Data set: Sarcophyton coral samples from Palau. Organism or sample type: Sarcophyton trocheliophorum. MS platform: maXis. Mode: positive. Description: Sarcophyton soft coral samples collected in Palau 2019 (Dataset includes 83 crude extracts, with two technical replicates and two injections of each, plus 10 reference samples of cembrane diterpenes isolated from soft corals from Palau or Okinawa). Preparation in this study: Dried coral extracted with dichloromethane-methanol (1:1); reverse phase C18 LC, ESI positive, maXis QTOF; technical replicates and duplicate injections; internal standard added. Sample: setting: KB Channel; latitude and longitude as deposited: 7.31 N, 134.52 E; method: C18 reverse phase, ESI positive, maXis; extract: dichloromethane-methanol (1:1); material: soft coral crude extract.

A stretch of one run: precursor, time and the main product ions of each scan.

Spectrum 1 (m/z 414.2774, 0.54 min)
- s > 50 %: 109.0335	123.0514	135.0531	149.0707	153.0659	161.0710	165.0670	175.0900	186.0907	334.1891	352.2010	412.2618
- m 10–50 %: 93.0361	105.0387	107.0538	119.0555	121.0363	125.0667	127.0462	131.0582	133.0728	140.0789	145.0752	147.0534	151.0495	151.0864	157.0765	159.0918	161.1093	167.0820	168.0794	173.0729	177.0684	187.0907	191.0854	209.0984

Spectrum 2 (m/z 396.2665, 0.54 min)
- s > 50 %: 105.0376	109.0344	119.0556	123.0509	131.0570	133.0740	135.0531	145.0742	147.0547	149.0701	159.0553	161.0723	175.0890	394.1883	394.2491	396.2668
- m 10–50 %: 93.0366	95.0154	95.0512	107.0542	111.0499	125.0313	127.0457	137.0685	143.0582	147.0915	151.0492	153.0648	157.0750	159.0919	165.0669	169.0761	171.0942	173.0726	173.1091	177.0672

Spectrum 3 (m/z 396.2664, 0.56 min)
- s > 50 %: 93.0357	105.0381	107.0537	109.0339	119.0552	121.0353	121.0717	123.0512	131.0570	133.0729	135.0527	143.0598	145.0745	147.0538	149.0706	151.0500	153.0666	157.0768	159.0560	159.0920	161.0708	171.0936	173.0731	175.0882	177.0683	187.0889	393.1826	394.1843	394.2492	396.2657
- m 10–50 %: 95.0164	95.0526	147.0913	163.0504	165.0664	175.0529

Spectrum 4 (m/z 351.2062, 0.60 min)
- s > 50 %: 93.0363	105.0386	107.0539	109.0336	119.0556	121.0351	121.0719	123.0514	131.0574	133.0734	135.0529	143.0588	145.0752	147.0538	149.0701	157.0764	159.0921	161.0721	169.0779	173.0730	175.0888
- m 10–50 %: 91.0198	95.0161	95.0523	125.0670	137.0687	147.0906	153.0656	159.0553	163.0881	165.0667	171.0929	183.0945	185.1110	187.0905	197.1116

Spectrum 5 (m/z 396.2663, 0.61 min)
- s > 50 %: 105.0379	107.0540	109.0335	119.0550	131.0570	133.0726	135.0524	143.0596	145.0750	147.0551	147.0907	149.0700	157.0759	159.0556	159.0929	161.0728	163.0500	171.0927	394.2181	394.2495	396.2662
- m 10–50 %: 93.0364	95.0159	95.0525	121.0355	121.0712	123.0515	153.0655	173.0733	175.0887	177.0689	187.0887	189.0675	189.1051	201.1066	394.1827

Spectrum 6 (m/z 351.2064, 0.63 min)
- s > 50 %: 105.0383	107.0540	109.0336	119.0556	121.0351	121.0719	123.0513	131.0572	133.0733	135.0529	143.0590	145.0750	147.0542	149.0705	157.0761	159.0558	159.0921	161.0714	167.0475	169.0773	171.0935	173.0735	175.0888	187.0899
- m 10–50 %: 91.0199	93.0362	95.0160	95.0519	137.0689	139.0484	147.0905	165.0668	177.0681	183.0941	197.1111	215.0872

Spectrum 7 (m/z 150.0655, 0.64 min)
- s > 50 %: 105.0378
- m 10–50 %: 77.0032	79.0181	103.0223
- w ≤ 10 %: 80.9979	91.0193	95.0156	104.0258	105.0141	106.0400

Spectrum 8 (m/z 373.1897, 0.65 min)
- s > 50 %: 373.1901
- m 10–50 %: 88.0779	371.1736
- w ≤ 10 %: 105.0381	107.0547	117.0405	119.0566	121.0354	121.0721	123.0505	131.0567	133.0736	135.0533	139.0477	143.0583	145.0749	147.0542	149.0701	157.0768	159.0567	159.0910	161.0710	163.0514	169.0779	171.0933	173.0723	173.1104	183.0949	187.0909	189.0689	197.1105	209.0990	355.1777	357.1597	357.2451	358.1864

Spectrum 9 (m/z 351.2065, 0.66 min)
- s > 50 %: 93.0363	105.0381	107.0538	109.0337	119.0557	121.0722	123.0510	131.0576	133.0737	135.0527	143.0591	145.0746	147.0543	149.0699	157.0763	159.0918	161.0720	165.0668	171.0931	173.0732	175.0883
- m 10–50 %: 91.0201	95.0161	95.0521	121.0357	137.0688	147.0906	159.0556	163.0876	169.0773	177.0685	183.0942	187.0904	189.1057	197.1119	213.1082

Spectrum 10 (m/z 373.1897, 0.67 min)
- s > 50 %: 373.1900
- m 10–50 %: 165.0554	371.1734
- w ≤ 10 %: 88.0773	93.0368	105.0384	107.0551	109.0336	119.0561	121.0346	123.0515	125.0675	131.0570	133.0731	135.0520	143.0581	145.0747	149.0706	151.0849	157.0782	159.0565	159.0924	161.0718	163.0508	163.0868	167.0839	169.0755	171.0951	173.0737	175.0862	183.0946	209.0977	267.1504	355.1778	356.2120	357.2128

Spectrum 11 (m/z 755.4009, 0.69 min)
- s > 50 %: 389.1858
- m 10–50 %: 371.1744	372.1818	373.1887	390.1894	391.1999	405.1812	407.1970
- w ≤ 10 %: 288.1192	357.1581	374.1922	375.1710	375.2036	387.1701	388.1735	392.2043	393.1807	393.2160	403.1666	406.1844	408.2011

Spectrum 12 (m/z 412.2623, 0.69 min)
- s > 50 %: 105.0385	107.0540	109.0333	119.0554	121.0719	123.0510	133.0742	135.0526	137.0682	145.0743	147.0547	149.0700	153.0650	157.0752	161.0719	165.0669	373.1925	410.2480	410.2824
- m 10–50 %: 88.0788	93.0367	121.0345	125.0667	129.0417	143.0590	159.0548	159.0921	163.0512	163.0873	173.0729	175.0892	184.1112	203.0865	207.0424	315.1832	412.2637

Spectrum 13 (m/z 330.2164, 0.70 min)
- s > 50 %: 105.0380	107.0538	109.0336	119.0557	131.0573	133.0733	135.0529	143.0592	145.0747	147.0540	149.0703	157.0764	159.0926	161.0718	163.0513	169.0783	171.0934	175.0890
- m 10–50 %: 91.0199	93.0364	117.0399	121.0350	121.0715	123.0513	129.0420	147.0909	155.0605	159.0558	173.0730	183.0945	187.0893	195.0951	197.1114	199.0910	209.1109	213.1079

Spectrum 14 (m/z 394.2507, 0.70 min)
- s > 50 %: 93.0362	105.0381	107.0544	109.0341	121.0721	123.0513	131.0570	133.0727	143.0584	145.0745	147.0544	149.0702	157.0761	159.0571	159.0919	161.0724	171.0934	173.0730	175.0873	392.2053	392.2349	392.2682	394.2497
- m 10–50 %: 119.0550	121.0353	135.0530	137.0684	151.0490	163.0514	163.0863	169.0756	173.1095	199.0920	201.1062	213.1075	375.1708

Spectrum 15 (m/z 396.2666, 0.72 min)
- s > 50 %: 93.0363	105.0382	107.0543	109.0334	119.0565	121.0715	123.0517	131.0566	133.0730	135.0522	143.0572	145.0755	147.0544	149.0706	151.0500	153.0661	157.0757	159.0566	159.0918	161.0724	163.0891	165.0660	171.0938	173.0730	175.0885	177.0680	394.2499	396.2633
- m 10–50 %: 95.0162	125.0304	133.0371	147.0898	163.0528	169.0770	187.0903	394.2155

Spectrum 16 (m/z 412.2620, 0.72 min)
- s > 50 %: 105.0387	107.0543	109.0335	119.0559	123.0510	133.0729	135.0526	145.0747	147.0548	147.0906	149.0709	153.0665	157.0763	159.0922	161.0718	165.0659	175.0885	373.1898	410.2460	410.2821	412.2627
- m 10–50 %: 93.0366	109.0692	121.0712	127.0468	131.0576	151.0849	159.0568	163.0501	169.0766	171.0950	173.0729	177.0684	187.0898	189.1063	331.1799

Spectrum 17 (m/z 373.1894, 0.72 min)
- s > 50 %: 373.1898
- w ≤ 10 %: 91.0194	95.0161	95.0523	105.0386	107.0540	109.0341	119.0561	121.0712	123.0514	131.0576	133.0729	135.0544	137.0691	143.0593	147.0539	147.0887	151.0507	153.0660	155.0606	157.0776	159.0913	161.0720	163.0513	165.0560	169.0755	171.0942	173.0723	181.0744	183.0939	219.1211	301.1682	355.1784	356.2107	357.1574	371.1754

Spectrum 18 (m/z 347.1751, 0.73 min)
- s > 50 %: 105.0379	107.0539	109.0338	119.0558	121.0356	131.0571	133.0732	135.0532	143.0591	145.0750	147.0548	149.0702	157.0762	159.0554	159.0926	161.0708	165.0672	169.0771	171.0928	173.0730	175.0894	185.0741
- m 10–50 %: 91.0203	93.0368	95.0154	95.0522	121.0721	123.0510	147.0906	163.0509	173.1099	175.0534	177.0687	183.0938	187.0897	199.0912

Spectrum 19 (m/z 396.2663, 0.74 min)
- s > 50 %: 93.0365	105.0385	107.0534	109.0338	119.0555	121.0715	123.0508	131.0569	133.0731	135.0524	143.0592	145.0749	147.0536	149.0700	151.0490	153.0669	157.0752	159.0561	159.0915	161.0715	165.0676	171.0925	173.0735	175.0897	177.0675	376.1714	394.1819	396.2610
- m 10–50 %: 95.0153	137.0685	147.0910	163.0518	163.0876	173.1085	183.0913	375.1685

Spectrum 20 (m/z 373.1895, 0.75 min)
- s > 50 %: 373.1898
- w ≤ 10 %: 105.0381	107.0548	109.0333	119.0562	121.0713	123.0501	131.0571	133.0727	135.0521	139.0478	143.0592	145.0747	147.0534	147.0900	149.0713	151.0872	157.0792	159.0568	159.0905	161.0726	161.1065	163.0501	173.0733	175.0531	175.0886	187.0908	197.1111	199.0901	209.1094	215.0876	231.0819	355.1776	357.1636	357.1929	371.1732

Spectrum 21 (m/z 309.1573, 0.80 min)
- s > 50 %: 93.0365	105.0382	107.0539	119.0556	121.0352	121.0719	123.0508	135.0532	143.0588	145.0746	147.0550	149.0706	153.0653	157.0761	161.0720	165.0662	167.0828	177.0688	195.0818	227.1254	231.1205	245.1374	273.1358
- m 10–50 %: 95.0155	95.0525	101.0277	111.0498	125.0669	131.0566	133.0736	159.0557	173.0727	185.1113	249.1332	255.1221	291.1454

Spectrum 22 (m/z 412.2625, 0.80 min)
- s > 50 %: 135.0536	161.0715	410.2810
- m 10–50 %: 93.0365	105.0381	107.0537	109.0338	119.0553	123.0508	125.0320	125.0683	128.1158	131.0577	133.0728	137.0325	137.0694	145.0744	147.0549	147.0902	149.0698	153.0642	159.0923	163.0520	163.0861	165.0665	167.0830	171.0933	173.0732	175.0893	177.0684	187.0895	240.1402	313.1676	371.1738	373.1895	409.2730

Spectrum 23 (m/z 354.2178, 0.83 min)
- s > 50 %: 93.0360	95.0158	105.0383	107.0539	119.0564	121.0716	131.0575	133.0739	143.0586	145.0753	147.0903	149.0702	157.0763	159.0554	159.0923	161.0717	163.0877	173.0723
- m 10–50 %: 91.0201	95.0520	97.0321	99.0113	109.0338	121.0349	123.0513	125.0676	135.0532	147.0551	150.0738	153.0655	165.0668	171.0937	175.0877	185.1105	213.1091	273.1333

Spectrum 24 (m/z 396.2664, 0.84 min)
- s > 50 %: 93.0365	105.0382	109.0335	119.0556	121.0357	123.0510	131.0567	133.0737	135.0527	145.0744	147.0545	147.0916	149.0705	151.0514	153.0656	157.0756	159.0559	159.0908	161.0717	163.0507	163.0881	173.0725	175.0886	213.1085	273.1336	291.1471	394.2480
- m 10–50 %: 95.0156	107.0534	121.0713	137.0317	143.0583	165.0669	183.0914	191.0857	396.2648

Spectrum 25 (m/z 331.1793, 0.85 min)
- s > 50 %: 93.0357	105.0376	107.0541	119.0558	131.0572	133.0731	135.0533	143.0586	145.0746	147.0548	149.0697	157.0758	159.0561	161.0717	171.0937	173.0729	175.0884
- m 10–50 %: 91.0200	109.0331	121.0354	121.0718	123.0510	129.0413	147.0906	155.0604	159.0921	163.0511	169.0775	183.0941	185.0736	185.1098	187.0900	189.0694	195.0955	199.0910	209.1127

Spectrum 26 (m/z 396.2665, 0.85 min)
- s > 50 %: 105.0385	107.0537	109.0338	119.0555	123.0515	131.0576	133.0728	135.0529	145.0741	147.0544	149.0706	153.0654	161.0719	171.0935	177.0679	396.2624
- m 10–50 %: 91.0203	95.0513	111.0496	121.0355	121.0716	137.0681	143.0587	147.0903	151.0497	157.0759	159.0548	159.0913	163.0512	173.0724	173.1077	175.0887	195.0947	213.1069	273.1347	394.2476

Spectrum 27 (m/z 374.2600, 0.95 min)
- s > 50 %: 374.2601
- w ≤ 10 %: 58.0262	91.0204	93.0375	95.0529	105.0386	107.0539	119.0555	121.0358	121.0719	131.0583	133.0728	135.0522	143.0581	145.0753	147.0553	149.0703	157.0749	159.0558	161.0719	163.0517	171.0929	173.0731	173.1097	175.0529	175.0902	185.0739	189.0695	191.0864	195.0957	199.0901	209.1126	213.1069	227.1242	311.1902	356.2486

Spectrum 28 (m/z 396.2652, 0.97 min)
- s > 50 %: 93.0353	105.0376	109.0333	119.0550	121.0731	123.0514	131.0585	133.0736	135.0535	143.0583	145.0751	147.0544	149.0693	157.0750	159.0558	159.0918	161.0724	165.0653	175.0879	177.0687	378.2287
- m 10–50 %: 95.0156	121.0359	125.0668	137.0692	147.0916	151.0491	153.0662	173.0746	189.0705	207.0812	231.1195	273.1362	393.2752	394.2529	394.2805

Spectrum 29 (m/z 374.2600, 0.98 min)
- s > 50 %: 374.2598
- m 10–50 %: 145.0736
- w ≤ 10 %: 58.0262	91.0197	93.0366	95.0167	105.0380	107.0540	119.0560	121.0721	131.0594	133.0724	143.0593	147.0538	149.0699	157.0759	159.0557	159.0921	161.0712	163.0509	169.0764	171.0947	173.0731	177.0690	178.1019	189.0690	189.1064	191.0846	195.0941	199.0900	209.1131	355.1780	356.2489	359.1696	372.1780	372.2438

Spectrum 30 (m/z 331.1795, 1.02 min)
- s > 50 %: 93.0364	105.0380	107.0541	109.0338	119.0556	131.0574	133.0734	135.0527	143.0593	145.0750	147.0544	149.0701	157.0759	159.0559	159.0915	161.0716	163.0514	169.0776	171.0935	173.0723	175.0881	183.0942	189.0701	197.1109
- m 10–50 %: 91.0204	123.0517	147.0910	149.0340	155.0604	175.0520	177.0690	185.0735	187.0900	195.0954	199.0906	209.1124

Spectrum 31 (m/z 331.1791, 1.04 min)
- s > 50 %: 93.0361	105.0379	107.0538	119.0559	131.0583	133.0733	135.0529	143.0592	145.0746	147.0542	149.0696	157.0760	159.0552	159.0919	161.0715	163.0514	169.0774	173.0728	175.0889	189.0693
- m 10–50 %: 91.0201	109.0339	117.0396	121.0723	123.0511	129.0414	142.0514	145.0382	147.0907	155.0603	171.0934	177.0681	183.0943	185.0743	187.0896	197.1117

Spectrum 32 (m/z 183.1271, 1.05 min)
- s > 50 %: 72.0431
- m 10–50 %: 79.0197	81.0346	91.0200	103.0212	153.0410	155.0601	165.0466
- w ≤ 10 %: 73.0473	77.0009	93.0366	97.9363	106.0447	107.0542	109.0689	113.9324	115.0250	115.0900	117.0391	119.0552	121.0717	123.0512	128.0369	129.0409	141.0408	142.0481	143.0598	145.0754	152.0332	154.0461	167.0614	168.0662	181.0795

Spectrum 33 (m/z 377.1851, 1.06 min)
- s > 50 %: 377.1851
- m 10–50 %: 359.1741
- w ≤ 10 %: 79.0174	91.0203	93.0356	105.0378	107.0541	109.0342	111.0492	119.0559	121.0703	123.0511	131.0580	133.0728	135.0545	143.0588	145.0747	147.0549	147.0905	149.0704	157.0761	159.0564	159.0923	161.0718	163.0501	169.0773	173.0711	175.0522	175.0882	185.1097	187.0904	360.1768	361.1845	375.1703	375.2045	375.2623

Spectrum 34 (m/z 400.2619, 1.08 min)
- s > 50 %: 105.0375	109.0341	119.0555	133.0729	135.0526	145.0748	149.0703	151.0856	153.0657	159.0556	161.0721	165.0675	173.0724	173.1096	177.1044	301.1675	384.2057
- m 10–50 %: 99.0119	107.0534	121.0721	123.0512	131.0581	147.0549	151.0493	157.0748	159.0916	169.0753	175.0894	179.0844	183.0937	189.0701	203.1226	255.1561	283.1544	319.1791	355.1796

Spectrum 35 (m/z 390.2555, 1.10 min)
- s > 50 %: 388.2395	390.2542
- m 10–50 %: 95.0516	105.0388	107.0537	119.0556	131.0569	135.0527	143.0587	145.0743	147.0545	149.0704	157.0761	159.0928	161.0708	163.0508	169.0784	173.0729	173.1092	175.0528	177.0678	179.0720	189.0701	201.1072	213.1090	371.1732	372.1790	373.1909	388.1951
- w ≤ 10 %: 123.0508	171.0943	175.0902	182.0950	185.1115	189.1038	343.1729

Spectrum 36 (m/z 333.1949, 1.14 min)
- s > 50 %: 93.0362	105.0380	107.0539	109.0337	119.0557	131.0579	133.0730	135.0532	143.0590	145.0744	147.0542	147.0909	149.0701	157.0759	159.0562	159.0921	161.0714	173.0721	175.0888
- m 10–50 %: 91.0201	95.0156	117.0401	121.0355	121.0711	123.0512	129.0412	137.0677	155.0598	163.0505	163.0875	169.0779	171.0928	181.0794	183.0943	187.0901	197.1114

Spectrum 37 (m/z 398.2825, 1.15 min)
- s > 50 %: 105.0383	119.0551	121.0718	123.0517	131.0563	133.0737	135.0520	137.0682	145.0740	147.0911	159.0551	159.0927	161.0723	165.0667	175.0871	177.0680
- m 10–50 %: 95.0145	95.0518	107.0538	109.0340	111.0491	121.0348	128.0784	143.0593	147.0532	149.0681	153.0647	157.0751	163.0511	163.0883	173.0727	173.1088	179.0844	187.0908	189.0676	231.1203

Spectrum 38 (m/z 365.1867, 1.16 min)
- s > 50 %: 93.0360	105.0382	107.0538	109.0343	119.0560	121.0718	123.0515	131.0572	133.0735	135.0524	143.0588	145.0749	147.0538	147.0898	149.0699	157.0766	159.0560	159.0927	161.0716	165.0665	171.0925	173.0731	175.0893
- m 10–50 %: 95.0153	95.0522	117.0403	121.0357	137.0684	151.0493	153.0653	163.0510	163.0874	169.0765	177.0689	183.0835	187.0902

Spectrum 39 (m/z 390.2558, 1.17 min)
- s > 50 %: 390.2554
- m 10–50 %: 105.0387	107.0530	109.0339	119.0550	121.0718	131.0582	133.0737	135.0539	145.0744	147.0535	149.0702	157.0769	161.0713	163.0508	175.0508	175.0894	177.0686	189.0681	199.0902	205.0648	219.0818	357.1568	358.1629	371.1733	373.1871	388.1722	388.2422
- w ≤ 10 %: 143.0593	159.0913	169.0758	173.0739	183.0940	185.1108	217.1030	243.1189

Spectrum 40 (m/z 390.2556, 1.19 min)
- s > 50 %: 177.0684	390.2558
- m 10–50 %: 105.0374	107.0543	119.0558	121.0719	131.0569	133.0732	135.0528	143.0585	145.0745	147.0541	147.0899	149.0703	157.0766	159.0923	161.0717	163.0507	163.0869	171.0948	173.0730	173.1087	175.0524	175.0887	185.1107	189.0690	195.0954	203.0863	205.0634	213.1070	217.1026	219.0815	231.1191	357.1569	371.1737	373.1901
